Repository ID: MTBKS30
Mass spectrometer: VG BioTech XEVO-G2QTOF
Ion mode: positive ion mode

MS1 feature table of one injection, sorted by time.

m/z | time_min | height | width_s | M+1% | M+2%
608.297 | 11.81 | 1.4e2 | 5 | - | -
789.454 | 11.81 | 1.2e2 | 5 | - | -
815.477 | 11.82 | 3.4e2 | 5 | - | -
112.088 | 11.82 | 3.2e2 | 4 | - | -
747.421 | 11.82 | 3.1e2 | 4 | - | -
112.018 | 11.82 | 1.3e2 | 5 | - | -
526.234 | 11.82 | 1.2e2 | 7 | - | -
132.139 | 11.85 | 1.9e2 | 5 | - | -
231.098 | 11.85 | 1.9e2 | 6 | - | -
787.442 | 11.86 | 5.0e2 | 7 | - | -
707.385 | 11.86 | 2.6e2 | 6 | - | -
613.480 | 11.86 | 2.2e2 | 5 | - | -
614.488 | 11.86 | 2.1e2 | 4 | - | -
788.456 | 11.86 | 1.9e2 | 6 | - | -
235.178 | 11.86 | 1.9e2 | 7 | - | -
234.960 | 11.86 | 1.7e2 | 6 | - | -
275.119 | 11.86 | 1.4e2 | 6 | - | -
837.494 | 11.86 | 1.3e2 | 6 | - | -
365.164 | 11.87 | 2.6e2 | 7 | - | -
226.177 | 11.87 | 1.3e2 | 6 | - | -
245.119 | 11.88 | 4.1e2 | 4 | - | -
228.193 | 11.88 | 3.1e2 | 4 | - | -
409.164 | 11.88 | 2.1e2 | 8 | - | -
728.196 | 11.88 | 1.6e2 | 10 | - | -
135.084 | 11.88 | 1.2e2 | 8 | - | -
399.193 | 11.89 | 2.3e2 | 8 | - | -
365.185 | 11.89 | 1.5e2 | 6 | - | -
158.152 | 11.89 | 1.3e2 | 8 | - | -
102.077 | 11.89 | 1.2e2 | 6 | - | -
335.203 | 11.90 | 3.4e2 | 7 | - | -
969.666 | 11.90 | 3.2e2 | 11 | - | -
926.634 | 11.90 | 2.7e2 | 10 | - | -
233.082 | 11.90 | 2.6e2 | 3 | - | -
482.292 | 11.90 | 2.2e2 | 8 | - | -
613.497 | 11.90 | 1.7e2 | 3 | - | -
504.305 | 11.91 | 4.9e2 | 9 | 63 | -
1013.676 | 11.91 | 3.9e2 | 9 | 38 | -
354.410 | 11.91 | 2.8e2 | 3 | - | -
102.092 | 11.91 | 1.2e2 | 6 | - | -
882.585 | 11.92 | 1.7e2 | 6 | - | -
559.881 | 11.92 | 1.5e2 | 4 | - | -
970.669 | 11.92 | 3.5e2 | 2 | - | -
349.188 | 11.92 | 2.3e2 | 4 | - | -
236.145 | 11.92 | 2.3e2 | 13 | - | -
839.571 | 11.92 | 1.9e2 | 3 | - | -
130.122 | 11.92 | 1.6e2 | 5 | - | -
969.648 | 11.93 | 4.1e2 | 8 | - | -
515.855 | 11.93 | 3.2e2 | 7 | 93 | -
926.652 | 11.93 | 2.4e2 | 3 | - | -
838.586 | 11.93 | 2.3e2 | 5 | - | -
570.841 | 11.93 | 1.8e2 | 6 | - | -
363.149 | 11.93 | 1.6e2 | 4 | - | -
367.187 | 11.94 | 4.6e2 | 8 | - | -
202.180 | 11.94 | 4.5e2 | 9 | - | -
548.833 | 11.94 | 3.1e2 | 11 | 57 | -
234.965 | 11.94 | 2.9e2 | 4 | - | -
225.169 | 11.94 | 2.2e2 | 6 | - | -
349.171 | 11.94 | 2.0e2 | 4 | - | -
728.582 | 11.94 | 1.6e2 | 7 | - | -
927.618 | 11.94 | 1.4e2 | 8 | - | -
971.628 | 11.94 | 1.4e2 | 5 | - | -
337.218 | 11.94 | 1.4e2 | 5 | - | -
149.026 | 11.94 | 1.1e2 | 6 | - | -
289.135 | 11.95 | 3.9e2 | 5 | - | -
146.982 | 11.95 | 3.1e2 | 8 | - | -
353.207 | 11.95 | 2.3e2 | 6 | - | -
860.674 | 11.95 | 1.6e2 | 5 | - | -
354.402 | 11.95 | 1.6e2 | 5 | - | -
121.060 | 11.95 | 1.1e2 | 5 | - | -
882.623 | 11.96 | 2.0e2 | 6 | - | -
184.986 | 11.96 | 1.7e2 | 11 | - | -
112.018 | 11.96 | 1.4e2 | 5 | - | -
429.235 | 11.96 | 1.4e2 | 6 | - | -
661.466 | 11.98 | 4.5e2 | 7 | - | -
365.170 | 11.98 | 3.3e2 | 8 | - | -
527.337 | 11.98 | 1.2e2 | 3 | - | -
124.086 | 11.99 | 5.1e2 | 21 | - | -
750.505 | 11.99 | 2.3e2 | 3 | 48 | -
684.554 | 11.99 | 1.6e2 | 5 | - | -
640.527 | 11.99 | 1.5e2 | 4 | - | -
525.223 | 12.00 | 3.4e2 | 5 | - | -
527.317 | 12.00 | 2.3e2 | 8 | - | -
111.020 | 12.00 | 2.2e2 | 6 | - | -
413.168 | 12.00 | 1.9e2 | 5 | - | -
198.148 | 12.00 | 1.7e2 | 7 | - | -
240.164 | 12.01 | 4.1e2 | 8 | - | -
121.064 | 12.01 | 2.8e2 | 9 | - | -
705.473 | 12.01 | 2.3e2 | 6 | - | -
529.393 | 12.01 | 2.3e2 | 7 | - | -
706.496 | 12.01 | 2.0e2 | 5 | - | -
189.960 | 12.01 | 2.0e2 | 4 | - | -
381.170 | 12.01 | 2.0e2 | 4 | - | -
574.425 | 12.01 | 1.8e2 | 3 | - | -
347.189 | 12.01 | 1.5e2 | 7 | - | -
339.349 | 12.01 | 1.2e2 | 4 | - | -
793.551 | 12.01 | 4.5e2 | 3 | - | -
485.362 | 12.01 | 3.3e2 | 6 | - | -
750.525 | 12.01 | 2.7e2 | 3 | - | -
662.479 | 12.01 | 2.2e2 | 3 | - | -
486.368 | 12.01 | 1.8e2 | 3 | - | -
839.592 | 12.01 | 1.5e2 | 2 | - | -
552.483 | 12.01 | 1.4e2 | 5 | - | -
529.371 | 12.02 | 3.0e2 | 2 | - | -
367.194 | 12.02 | 2.9e2 | 12 | - | -
207.155 | 12.02 | 1.6e2 | 5 | - | -
148.934 | 12.02 | 1.4e2 | 6 | - | -
158.114 | 12.02 | 1.4e2 | 4 | - | -
1014.670 | 12.02 | 1.2e2 | 5 | - | -
728.180 | 12.02 | 1.2e2 | 4 | - | -
171.148 | 12.03 | 4.8e2 | 22 | - | -
363.152 | 12.03 | 3.7e2 | 5 | - | -
236.963 | 12.03 | 3.5e2 | 9 | - | -
234.961 | 12.03 | 3.2e2 | 2 | - | -
187.126 | 12.03 | 2.2e2 | 5 | - | -
596.508 | 12.03 | 2.2e2 | 2 | - | -
618.434 | 12.03 | 1.5e2 | 7 | - | -
640.543 | 12.03 | 1.5e2 | 8 | - | -
158.117 | 12.03 | 1.5e2 | 5 | - | -
251.187 | 12.03 | 1.4e2 | 9 | - | -
146.979 | 12.03 | 4.5e2 | 3 | - | -
485.351 | 12.03 | 3.2e2 | 5 | - | -
365.177 | 12.03 | 2.8e2 | 5 | - | -
441.331 | 12.03 | 2.4e2 | 2 | - | -
425.152 | 12.03 | 1.9e2 | 6 | - | -
793.558 | 12.03 | 1.8e2 | 4 | - | -
135.079 | 12.03 | 1.7e2 | 8 | - | -
837.574 | 12.04 | 2.6e2 | 2 | - | -
429.000 | 12.04 | 2.2e2 | 5 | - | -
100.075 | 12.04 | 2.0e2 | 2 | - | -
112.089 | 12.04 | 2.0e2 | 1 | - | -
102.075 | 12.04 | 1.4e2 | 4 | - | -
617.448 | 12.05 | 4.2e2 | 4 | - | -
573.404 | 12.05 | 4.1e2 | 2 | - | -
353.204 | 12.05 | 2.5e2 | 3 | - | -
236.139 | 12.05 | 1.8e2 | 5 | - | -
837.607 | 12.05 | 1.6e2 | 2 | - | -
279.092 | 12.05 | 1.6e2 | 2 | - | -
158.119 | 12.05 | 1.4e2 | 2 | - | -
794.560 | 12.05 | 1.4e2 | 4 | - | -
122.924 | 12.05 | 1.3e2 | 10 | - | -
429.171 | 12.05 | 1.2e2 | 2 | - | -
525.236 | 12.06 | 2.1e2 | 3 | - | -
289.141 | 12.07 | 4.3e2 | 22 | - | -
367.178 | 12.07 | 1.6e2 | 4 | - | -
381.156 | 12.07 | 1.5e2 | 4 | - | -
189.956 | 12.07 | 1.1e2 | 9 | - | -
573.428 | 12.07 | 2.4e2 | 4 | - | -
409.157 | 12.07 | 1.9e2 | 3 | - | -
231.101 | 12.07 | 1.7e2 | 7 | - | -
526.321 | 12.07 | 1.5e2 | 3 | - | -
618.458 | 12.07 | 1.3e2 | 3 | - | -
351.197 | 12.08 | 4.0e2 | 9 | - | -
132.139 | 12.08 | 2.5e2 | 2 | - | -
185.117 | 12.08 | 2.4e2 | 5 | - | -
254.155 | 12.09 | 3.3e2 | 9 | - | -
441.336 | 12.09 | 3.0e2 | 5 | - | -
425.164 | 12.09 | 1.5e2 | 4 | - | -
246.115 | 12.09 | 1.2e2 | 7 | - | -
399.185 | 12.10 | 2.4e2 | 5 | - | -
428.993 | 12.10 | 1.8e2 | 7 | - | -
467.326 | 12.10 | 1.5e2 | 7 | - | -
429.163 | 12.10 | 1.2e2 | 5 | - | -
363.157 | 12.10 | 3.1e2 | 3 | - | -
467.339 | 12.10 | 2.2e2 | 5 | - | -
349.188 | 12.10 | 1.6e2 | 5 | - | -
565.141 | 12.10 | 1.5e2 | 6 | - | -
347.184 | 12.10 | 1.5e2 | 10 | - | -
321.135 | 12.10 | 1.2e2 | 5 | - | -
338.340 | 12.13 | 3.6e2 | 7 | - | -
136.023 | 12.13 | 2.7e2 | 6 | - | -
182.191 | 12.13 | 2.1e2 | 4 | - | -
399.193 | 12.13 | 1.9e2 | 10 | - | -
179.063 | 12.13 | 1.5e2 | 6 | - | -
413.165 | 12.13 | 1.4e2 | 4 | - | -
255.156 | 12.14 | 1.4e2 | 3 | - | -
198.150 | 12.14 | 1.3e2 | 2 | - | -
566.164 | 12.14 | 1.1e2 | 6 | - | -
525.223 | 12.15 | 3.6e2 | 6 | - | -
202.174 | 12.15 | 3.2e2 | 2 | - | -
565.150 | 12.15 | 2.6e2 | 6 | - | -
170.096 | 12.15 | 2.4e2 | 11 | - | -
112.086 | 12.15 | 3.4e2 | 6 | - | -
233.075 | 12.15 | 2.5e2 | 17 | - | -
225.163 | 12.15 | 1.5e2 | 2 | - | -
191.961 | 12.15 | 1.4e2 | 7 | - | -
289.144 | 12.16 | 5.4e2 | 6 | - | -
236.144 | 12.16 | 3.6e2 | 4 | - | -
234.962 | 12.16 | 3.1e2 | 2 | - | -
235.177 | 12.16 | 2.5e2 | 7 | - | -
365.170 | 12.17 | 2.9e2 | 3 | - | -
241.161 | 12.17 | 1.7e2 | 4 | - | -
337.214 | 12.17 | 1.7e2 | 8 | - | -
225.169 | 12.17 | 1.4e2 | 5 | - | -
354.413 | 12.18 | 2.2e2 | 4 | - | -
102.092 | 12.18 | 2.0e2 | 4 | - | -
379.154 | 12.18 | 1.9e2 | 6 | - | -
349.166 | 12.18 | 1.8e2 | 4 | - | -
367.188 | 12.18 | 3.8e2 | 11 | - | -
231.103 | 12.18 | 2.6e2 | 6 | - | -
353.203 | 12.18 | 2.4e2 | 5 | - | -
102.071 | 12.18 | 1.3e2 | 3 | - | -
132.139 | 12.19 | 2.3e2 | 3 | - | -
354.399 | 12.19 | 2.0e2 | 3 | - | -
234.970 | 12.20 | 1.9e2 | 3 | - | -
567.167 | 12.20 | 1.3e2 | 6 | - | -
86.079 | 12.20 | 1.2e2 | 4 | - | -
429.245 | 12.20 | 2.2e2 | 8 | - | -
275.129 | 12.20 | 1.5e2 | 1 | - | -
240.161 | 12.21 | 5.3e2 | 9 | - | -
189.960 | 12.21 | 1.9e2 | 2 | - | -
607.304 | 12.21 | 1.2e2 | 5 | - | -
200.170 | 12.21 | 1.1e2 | 3 | - | -
351.192 | 12.21 | 3.7e2 | 5 | - | -
409.161 | 12.21 | 1.6e2 | 4 | - | -
236.963 | 12.22 | 3.3e2 | 6 | - | -
130.162 | 12.22 | 2.5e2 | 4 | - | -
399.198 | 12.22 | 2.0e2 | 2 | - | -
122.924 | 12.22 | 1.7e2 | 9 | - | -
728.175 | 12.22 | 1.7e2 | 6 | - | -
182.189 | 12.22 | 1.4e2 | 3 | - | -
347.174 | 12.22 | 1.2e2 | 5 | - | -
242.287 | 12.22 | 1.1e2 | 2 | - | -
231.105 | 12.22 | 2.1e2 | 3 | - | -
429.001 | 12.22 | 2.0e2 | 5 | - | -
383.182 | 12.22 | 1.7e2 | 1 | - | -
100.075 | 12.22 | 1.6e2 | 5 | - | -
415.190 | 12.22 | 1.5e2 | 8 | - | -
565.154 | 12.23 | 1.8e2 | 4 | - | -
289.146 | 12.24 | 3.0e2 | 2 | - | -
728.190 | 12.24 | 1.7e2 | 1 | 56 | -
607.293 | 12.24 | 1.2e2 | 7 | - | -
349.180 | 12.24 | 4.6e2 | 9 | - | -
234.963 | 12.24 | 4.3e2 | 8 | - | -
187.126 | 12.24 | 3.0e2 | 7 | - | -
347.178 | 12.24 | 1.7e2 | 3 | - | -
409.170 | 12.25 | 1.5e2 | 5 | - | -
277.096 | 12.25 | 1.3e2 | 2 | - | -
351.185 | 12.28 | 3.2e2 | 7 | - | -
235.133 | 12.28 | 1.2e2 | 5 | - | -
200.163 | 12.28 | 1.6e2 | 6 | - | -
130.122 | 12.28 | 1.3e2 | 14 | - | -
135.080 | 12.29 | 1.8e2 | 6 | - | -
525.208 | 12.29 | 1.7e2 | 4 | - | -
415.186 | 12.29 | 1.5e2 | 3 | - | -
279.096 | 12.29 | 1.2e2 | 5 | - | -
323.131 | 12.29 | 1.1e2 | 5 | - | -
353.204 | 12.30 | 2.5e2 | 4 | - | -
170.096 | 12.30 | 1.8e2 | 8 | - | -
350.183 | 12.30 | 1.3e2 | 2 | - | -
349.174 | 12.30 | 3.7e2 | 7 | - | -
399.196 | 12.30 | 2.2e2 | 8 | - | -
413.160 | 12.30 | 1.4e2 | 5 | - | -
367.198 | 12.31 | 1.6e2 | 2 | - | -
526.220 | 12.31 | 1.3e2 | 4 | - | -
236.958 | 12.32 | 2.5e2 | 3 | - | -
289.141 | 12.32 | 5.3e2 | 25 | - | -
171.148 | 12.32 | 3.9e2 | 6 | - | -
365.166 | 12.32 | 3.6e2 | 4 | 25 | -
225.166 | 12.32 | 2.6e2 | 3 | - | -
231.099 | 12.32 | 2.3e2 | 11 | - | -
429.012 | 12.32 | 1.7e2 | 3 | - | -
397.162 | 12.32 | 1.3e2 | 5 | - | -
353.215 | 12.32 | 1.3e2 | 9 | - | -
363.165 | 12.33 | 2.2e2 | 6 | - | -
184.984 | 12.33 | 1.7e2 | 5 | - | -
279.225 | 12.33 | 1.5e2 | 2 | - | -
347.187 | 12.33 | 1.6e2 | 6 | - | -
565.150 | 12.34 | 2.5e2 | 4 | - | -
425.157 | 12.34 | 2.3e2 | 2 | - | -
525.234 | 12.34 | 1.7e2 | 3 | - | -
427.154 | 12.34 | 1.4e2 | 7 | - | -
349.180 | 12.35 | 4.4e2 | 3 | - | -
187.130 | 12.35 | 1.4e2 | 4 | - | -
102.075 | 12.35 | 1.4e2 | 16 | - | -
415.192 | 12.35 | 1.1e2 | 2 | - | -
235.182 | 12.35 | 3.0e2 | 4 | - | -
121.064 | 12.35 | 2.3e2 | 11 | - | -
431.175 | 12.35 | 1.3e2 | 3 | - | -
236.149 | 12.35 | 1.3e2 | 7 | - | -
100.075 | 12.36 | 2.2e2 | 10 | - | -
234.957 | 12.37 | 2.1e2 | 6 | - | -
275.119 | 12.37 | 1.2e2 | 3 | - | -
136.021 | 12.37 | 1.7e2 | 5 | - | -
281.246 | 12.37 | 1.2e2 | 4 | - | -
383.175 | 12.37 | 1.1e2 | 5 | - | -
381.166 | 12.38 | 2.4e2 | 17 | - | -
142.097 | 12.38 | 1.6e2 | 9 | - | -
728.181 | 12.38 | 1.5e2 | 4 | - | -
415.165 | 12.38 | 1.4e2 | 4 | - | -
399.194 | 12.39 | 2.4e2 | 5 | - | -
158.118 | 12.39 | 1.7e2 | 6 | - | -
366.365 | 12.40 | 2.8e2 | 4 | - | -
335.208 | 12.40 | 2.6e2 | 4 | - | -
182.190 | 12.40 | 2.0e2 | 7 | - | -
413.173 | 12.40 | 1.8e2 | 7 | - | -
251.181 | 12.40 | 1.7e2 | 4 | - | -
353.198 | 12.40 | 1.6e2 | 5 | - | -
189.962 | 12.40 | 1.5e2 | 9 | - | -
184.986 | 12.40 | 1.4e2 | 4 | - | -
391.045 | 12.40 | 1.4e2 | 7 | - | -
124.085 | 12.42 | 4.9e2 | 6 | - | -
367.183 | 12.42 | 3.8e2 | 9 | - | -
354.408 | 12.42 | 3.6e2 | 5 | - | -
236.140 | 12.42 | 2.4e2 | 5 | - | -
366.375 | 12.42 | 1.9e2 | 4 | - | -
110.021 | 12.42 | 1.9e2 | 4 | - | -
531.397 | 12.42 | 1.7e2 | 4 | - | -
567.162 | 12.42 | 1.4e2 | 8 | - | -
129.066 | 12.42 | 1.3e2 | 5 | - | -
431.169 | 12.42 | 1.2e2 | 6 | - | -
536.171 | 12.43 | 4.7e2 | 5 | - | -
240.160 | 12.43 | 4.4e2 | 6 | - | -
560.095 | 12.43 | 2.5e2 | 4 | - | -
536.159 | 12.44 | 4.4e2 | 4 | 52 | -
365.177 | 12.44 | 2.5e2 | 7 | - | -
207.159 | 12.44 | 2.4e2 | 9 | - | -
279.096 | 12.44 | 1.6e2 | 4 | - | -
365.156 | 12.44 | 1.6e2 | 4 | - | -
170.100 | 12.44 | 1.5e2 | 4 | - | -
429.245 | 12.44 | 1.5e2 | 3 | - | -
350.182 | 12.44 | 1.4e2 | 5 | - | -
569.368 | 12.45 | 4.2e2 | 6 | - | -
233.079 | 12.45 | 2.4e2 | 5 | - | -
538.166 | 12.45 | 1.8e2 | 4 | - | -
383.188 | 12.45 | 1.4e2 | 6 | - | -
431.003 | 12.45 | 1.4e2 | 4 | - | -
321.135 | 12.45 | 1.3e2 | 5 | - | -
236.962 | 12.46 | 4.5e2 | 10 | - | -
569.359 | 12.46 | 3.2e2 | 7 | - | -
337.211 | 12.46 | 1.6e2 | 3 | - | -
340.351 | 12.46 | 1.5e2 | 5 | - | -
132.138 | 12.46 | 1.4e2 | 6 | - | -
367.191 | 12.46 | 2.6e2 | 3 | - | -
170.095 | 12.46 | 2.3e2 | 3 | - | -
246.120 | 12.46 | 1.6e2 | 2 | - | -
399.207 | 12.46 | 1.5e2 | 6 | - | -
234.967 | 12.47 | 2.9e2 | 8 | - | -
537.157 | 12.47 | 1.9e2 | 4 | - | -
225.164 | 12.47 | 1.4e2 | 3 | - | -
234.964 | 12.48 | 5.2e2 | 7 | - | -
428.999 | 12.48 | 2.4e2 | 14 | - | -
235.183 | 12.48 | 2.0e2 | 7 | - | -
135.083 | 12.48 | 1.8e2 | 2 | - | -
233.083 | 12.48 | 1.6e2 | 2 | - | -
525.237 | 12.48 | 1.6e2 | 4 | - | -
409.163 | 12.48 | 1.3e2 | 3 | - | -
187.125 | 12.49 | 1.8e2 | 3 | - | -
112.091 | 12.49 | 1.7e2 | 4 | - | -
231.099 | 12.50 | 2.7e2 | 7 | - | -
340.358 | 12.50 | 2.3e2 | 4 | - | -
565.150 | 12.50 | 2.2e2 | 5 | - | -
413.180 | 12.50 | 1.4e2 | 3 | - | -
383.178 | 12.50 | 1.4e2 | 3 | - | -
363.144 | 12.50 | 1.4e2 | 5 | - | -
431.181 | 12.50 | 1.3e2 | 4 | - | -
366.174 | 12.50 | 1.3e2 | 2 | - | -
363.158 | 12.50 | 2.6e2 | 4 | - | -
728.170 | 12.50 | 1.8e2 | 7 | - | -
427.150 | 12.50 | 1.3e2 | 3 | - | -
124.087 | 12.51 | 5.1e2 | 10 | - | -
351.195 | 12.51 | 3.3e2 | 9 | - | -
122.926 | 12.51 | 1.4e2 | 8 | - | -
184.980 | 12.51 | 1.3e2 | 3 | - | -
558.098 | 12.52 | 4.9e2 | 6 | - | -
525.215 | 12.52 | 1.7e2 | 5 | - | -
537.179 | 12.52 | 1.7e2 | 2 | - | -
231.105 | 12.52 | 1.3e2 | 4 | - | -
365.175 | 12.52 | 3.1e2 | 4 | - | -
200.166 | 12.52 | 1.3e2 | 11 | - | -
170.096 | 12.53 | 2.7e2 | 4 | - | -
367.190 | 12.54 | 2.8e2 | 4 | 34 | -
449.105 | 12.54 | 1.3e2 | 5 | - | -
279.101 | 12.54 | 1.2e2 | 4 | - | -
381.163 | 12.57 | 2.4e2 | 7 | - | -
354.415 | 12.57 | 2.4e2 | 5 | - | -
103.958 | 12.57 | 1.8e2 | 4 | - | -
149.023 | 12.57 | 1.6e2 | 4 | - | -
236.142 | 12.58 | 4.6e2 | 2 | - | -
236.965 | 12.58 | 4.0e2 | 6 | - | -
235.181 | 12.58 | 2.9e2 | 7 | - | -
103.134 | 12.58 | 1.5e2 | 6 | - | -
111.092 | 12.58 | 1.4e2 | 9 | - | -
347.181 | 12.58 | 1.2e2 | 10 | - | -
366.184 | 12.58 | 1.1e2 | 6 | - | -
367.184 | 12.59 | 4.1e2 | 7 | - | -
103.955 | 12.59 | 1.1e2 | 9 | - | -
337.200 | 12.60 | 1.6e2 | 5 | - | -
182.188 | 12.60 | 1.3e2 | 6 | - | -
130.159 | 12.61 | 4.3e2 | 17 | - | -
231.099 | 12.61 | 3.2e2 | 8 | - | -
233.080 | 12.61 | 2.0e2 | 3 | - | -
345.039 | 12.61 | 1.5e2 | 6 | - | -
427.153 | 12.61 | 1.2e2 | 4 | - | -
203.184 | 12.61 | 1.1e2 | 5 | - | -
566.147 | 12.63 | 1.3e2 | 8 | - | -
338.348 | 12.63 | 1.2e2 | 3 | - | -
290.139 | 12.63 | 1.1e2 | 4 | - | -
171.151 | 12.64 | 3.0e2 | 12 | - | -
425.159 | 12.64 | 1.8e2 | 5 | 36 | -
275.126 | 12.64 | 1.6e2 | 9 | - | -
